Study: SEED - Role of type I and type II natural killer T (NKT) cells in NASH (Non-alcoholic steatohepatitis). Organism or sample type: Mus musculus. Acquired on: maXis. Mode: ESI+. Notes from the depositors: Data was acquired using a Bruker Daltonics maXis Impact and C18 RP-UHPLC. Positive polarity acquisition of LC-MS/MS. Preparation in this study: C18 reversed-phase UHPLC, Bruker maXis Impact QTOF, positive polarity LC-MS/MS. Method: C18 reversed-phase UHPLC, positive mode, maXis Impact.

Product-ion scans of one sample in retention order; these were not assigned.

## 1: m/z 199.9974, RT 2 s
194.992	131
192.984	65
188.974	108
177.981	62
176.981	999
175.972	91
174.977	480
174.946	74
158.969	542
156.968	248
152.954	105
150.957	172
148.978	66
140.960	200
138.965	201
134.945	58
84.962	54

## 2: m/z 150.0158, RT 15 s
146.027	64
134.944	117
128.020	521
124.017	61
123.016	221
116.932	99
110.010	409
106.998	59
105.005	868
100.026	144
96.989	277
87.995	96
86.995	999
85.085	100
84.962	272
82.015	106
69.985	61
68.983	189

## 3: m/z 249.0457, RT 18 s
232.119	168
189.025	111
173.031	135
169.098	128
161.030	489
159.017	115
156.975	222
155.022	117
147.015	999
143.020	798
136.933	130
131.020	196
131.002	113
129.004	944
119.020	500
113.010	169
101.010	377
98.977	120

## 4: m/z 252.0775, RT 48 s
236.950	59
235.952	101
234.952	999
219.027	86
216.942	220
201.022	123
198.932	163
183.009	131
164.998	75
162.076	55
137.047	250

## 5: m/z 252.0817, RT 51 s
236.949	70
235.953	119
234.952	999
219.028	87
217.938	42
216.941	334
201.022	51
198.931	271
183.010	41
174.988	53
137.046	310

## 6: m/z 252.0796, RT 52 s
235.950	138
234.952	999
216.941	260
201.020	42
199.929	85
198.931	189
137.047	160
136.063	50

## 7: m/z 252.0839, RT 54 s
252.086	42
236.953	52
235.953	170
234.952	999
216.942	333
198.931	248
137.047	187
136.063	871

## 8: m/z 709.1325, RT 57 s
705.983	106
623.031	155
622.028	999
602.021	48
88.114	51

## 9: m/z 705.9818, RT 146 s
705.982	581
685.975	54
646.017	43
645.015	128
644.013	999
622.031	140
603.021	93
602.021	213

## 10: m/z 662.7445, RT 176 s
437.195	82
436.193	263
292.124	133
291.119	999
273.110	259
226.072	72
214.072	98
204.088	659
196.063	87
186.078	431
184.061	77
168.068	113
166.051	71
144.066	284
141.019	77
138.055	240
128.072	64
126.056	252

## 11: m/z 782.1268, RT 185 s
622.029	154
161.109	288
145.085	103
144.082	999

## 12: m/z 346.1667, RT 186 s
346.165	993
287.141	51
286.140	181
285.138	999
284.124	135
246.115	218
186.093	71
185.084	125
168.081	49
166.100	43
129.103	46
116.071	42
110.073	58
101.062	58
84.083	94

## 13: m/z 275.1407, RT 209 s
252.959	130
235.954	80
234.953	999
216.943	151
198.932	274
188.101	55
176.071	80
135.080	57
134.941	57
130.067	62
99.987	70

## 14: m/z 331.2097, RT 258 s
331.211	999
312.258	68
277.089	45
267.103	110
249.093	36
225.092	39
221.099	39
165.058	40
137.100	38
131.089	34
107.052	39

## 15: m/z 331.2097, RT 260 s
331.209	999
329.195	112
312.251	22
311.130	25
295.099	27
249.087	22
225.095	30
107.048	22
105.072	22

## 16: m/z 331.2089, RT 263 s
331.210	999
329.194	288
195.117	55
181.097	66

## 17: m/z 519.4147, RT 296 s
519.416	999
517.391	42
517.305	63
501.409	115
501.336	47
479.234	33
449.343	41
448.341	68
433.230	42
430.333	66
412.326	41
112.074	33

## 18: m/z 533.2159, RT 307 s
533.215	254
531.343	65
531.202	95
436.250	42
435.249	116
418.246	67
417.237	282
415.232	43
413.269	159
411.259	51
355.259	51
160.952	51
159.118	60
145.101	40
144.939	58
142.940	999

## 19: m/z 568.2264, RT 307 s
561.206	153
545.209	372
543.192	293
529.196	102
528.202	329
527.201	999
509.189	221
491.177	95
465.249	100
463.240	102
448.247	128
447.243	500
445.226	151
430.238	104
429.233	469
412.225	102
411.221	425
393.211	159

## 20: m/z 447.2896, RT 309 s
447.290	999
445.276	758
262.920	47

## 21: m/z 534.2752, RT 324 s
531.355	47
512.259	47
511.258	215
493.252	63
484.263	112
483.265	310
481.247	94
467.255	59
466.258	301
465.252	999
463.238	130
448.247	152
447.243	508
430.232	63
429.230	162
411.219	62
399.225	44

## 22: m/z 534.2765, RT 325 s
515.195	50
512.261	65
511.258	193
484.268	102
483.262	295
481.243	58
466.253	285
465.252	999
463.237	133
448.245	139
447.241	558
445.223	41
430.236	43
429.230	261
411.224	67

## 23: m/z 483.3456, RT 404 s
483.345	999
481.325	206

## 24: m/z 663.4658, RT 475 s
663.467	999
661.462	33

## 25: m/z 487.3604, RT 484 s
487.363	999
485.114	161

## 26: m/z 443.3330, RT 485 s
443.336	999
189.166	70
159.118	43
152.079	44
151.076	290
149.132	38
149.096	102
147.115	35
95.088	70

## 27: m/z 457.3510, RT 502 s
457.351	999
165.093	116
162.025	58

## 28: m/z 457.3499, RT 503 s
457.351	999
165.092	113
149.097	26

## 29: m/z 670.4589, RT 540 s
670.958	820
670.456	999
670.385	59
669.941	36
669.441	44

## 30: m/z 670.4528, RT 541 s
670.459	999
311.297	46
117.093	73

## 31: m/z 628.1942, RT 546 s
429.090	84
372.102	84
371.102	236
359.030	222
357.069	168
356.070	319
355.071	999
300.062	132
299.062	472
297.084	93
286.012	92
285.010	381
281.051	145
266.999	107
225.044	245
224.065	116
223.064	630
73.049	98

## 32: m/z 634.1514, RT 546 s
634.153	999
631.430	182
374.102	217
373.103	166
361.026	119
359.069	145
358.070	462
357.068	546
356.069	499
355.070	189
301.063	287
300.062	222
299.065	153
287.007	251
285.010	108
225.060	233
224.065	209
223.062	198

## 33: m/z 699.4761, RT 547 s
699.478	999
621.418	27
505.338	28
389.254	41
371.247	30
355.069	34
311.291	30
175.133	60

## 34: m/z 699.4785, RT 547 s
699.478	999
679.457	26
448.296	26
447.302	32
409.277	22
370.316	25
355.069	30
175.132	37
157.104	26
117.090	45

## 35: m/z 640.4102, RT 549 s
640.411	999
637.441	26
637.341	22
618.411	26
617.907	74
617.401	49
87.047	127

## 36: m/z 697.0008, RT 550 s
694.454	653
693.455	646
447.299	561
438.288	783
389.262	561
175.133	973
117.094	999

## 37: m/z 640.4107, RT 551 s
640.408	999
637.416	23
637.389	22
617.899	58
617.411	62
87.046	69

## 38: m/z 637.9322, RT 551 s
635.434	260
635.152	636
617.902	308
617.405	999
203.127	276
87.046	824

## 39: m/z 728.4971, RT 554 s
728.499	999
726.510	47
726.448	24
726.166	95
726.058	25
725.829	66
725.494	109
725.148	43
724.816	40
175.135	44
117.092	37

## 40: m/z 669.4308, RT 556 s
669.432	999
667.430	18
647.432	15
646.931	36
646.432	63
600.435	15
599.424	18
475.294	17
203.127	20
87.046	76

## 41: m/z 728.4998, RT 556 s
728.498	999
726.813	24
726.517	40
726.167	123
725.829	97
725.499	143
725.305	21
725.137	26
724.811	25
233.173	28
117.092	21

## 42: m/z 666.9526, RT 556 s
664.453	199
663.435	263
649.423	240
647.422	285
646.935	392
646.428	406
203.128	205
87.045	999

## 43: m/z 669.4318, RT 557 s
669.431	999
647.436	37
646.931	31
646.428	59
599.428	23
533.337	25
87.046	68

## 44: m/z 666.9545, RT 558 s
664.450	277
664.098	248
663.429	260
646.929	301
646.425	510
623.432	227
600.443	250
599.429	236
417.256	230
87.046	999

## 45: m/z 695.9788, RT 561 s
693.464	483
692.451	217
676.464	310
675.950	291
675.449	771
261.170	228
226.954	244
203.125	310
87.046	999

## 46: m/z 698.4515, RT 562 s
698.452	999
676.452	22
675.941	26
675.449	54
429.087	49
417.244	17
371.102	32
359.028	48
355.070	109
300.067	18
299.061	51
297.081	19
285.013	68
281.048	30
225.044	34
223.065	66
203.131	17
87.045	84

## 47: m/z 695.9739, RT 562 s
693.457	131
675.952	198
675.454	332
261.167	110
203.127	204
87.046	999

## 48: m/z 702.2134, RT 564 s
699.963	333
699.453	564
698.955	999
698.455	378
675.954	83
429.087	160
371.100	162
360.032	89
359.030	193
357.068	123
356.072	185
355.070	571
300.064	83
299.062	255
285.011	145
281.052	125
225.043	115
223.064	251

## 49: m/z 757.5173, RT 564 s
757.521	999
175.135	32
117.093	57

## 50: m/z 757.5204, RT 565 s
757.521	999
621.422	26
447.295	28
389.252	26
291.220	24
175.132	26
157.106	27
117.091	21

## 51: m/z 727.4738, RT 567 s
727.474	999
725.836	392
725.497	319
725.160	127
724.811	71
724.530	20
705.484	20
704.977	25
704.474	36
467.305	19
438.291	26
233.175	20
203.127	37
200.119	20
87.045	87

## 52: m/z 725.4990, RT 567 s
725.497	999
707.460	57
704.468	140
621.420	70
525.355	58
496.329	67
467.823	79
467.311	64
438.796	58
438.285	73
409.275	72
233.171	57
203.128	102
175.134	82
117.092	82
115.077	88
87.046	330

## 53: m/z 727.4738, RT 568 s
727.475	999
725.829	267
725.497	226
725.153	75
725.069	12
724.811	43
707.445	15
705.469	24
704.977	50
704.477	20
475.288	15
401.301	15
359.206	15
203.129	24
186.126	12
157.122	20
87.046	92
81.034	14

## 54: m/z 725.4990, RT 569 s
725.498	999
705.478	101
704.969	144
704.461	98
533.333	67
467.321	113
438.285	98
409.267	112
401.302	55
389.250	61
380.243	76
341.197	67
261.173	61
203.128	63
200.123	55
175.132	75
87.047	325

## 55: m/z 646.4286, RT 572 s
646.428	999
623.918	41
623.446	62
479.254	61
158.967	35
157.120	32

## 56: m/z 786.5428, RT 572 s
786.542	999
784.527	41
784.199	72
783.872	80
783.541	69
783.187	34
447.293	32
233.175	41
175.136	66
117.093	52
87.047	58

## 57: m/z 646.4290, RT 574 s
646.430	999
623.431	48
157.126	48

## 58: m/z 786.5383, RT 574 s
786.541	999
784.543	49
783.873	104
783.532	36
563.377	26
505.339	32
447.283	34
233.175	24
215.148	28
175.134	32
117.094	24

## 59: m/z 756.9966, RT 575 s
756.995	999
755.494	16
733.998	30
733.491	53
261.169	15
203.128	39
200.125	16
87.045	110

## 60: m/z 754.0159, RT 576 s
752.485	119
733.999	250
733.486	231
401.301	136
261.171	120
229.147	131
203.129	483
200.121	127
175.136	144
87.045	999
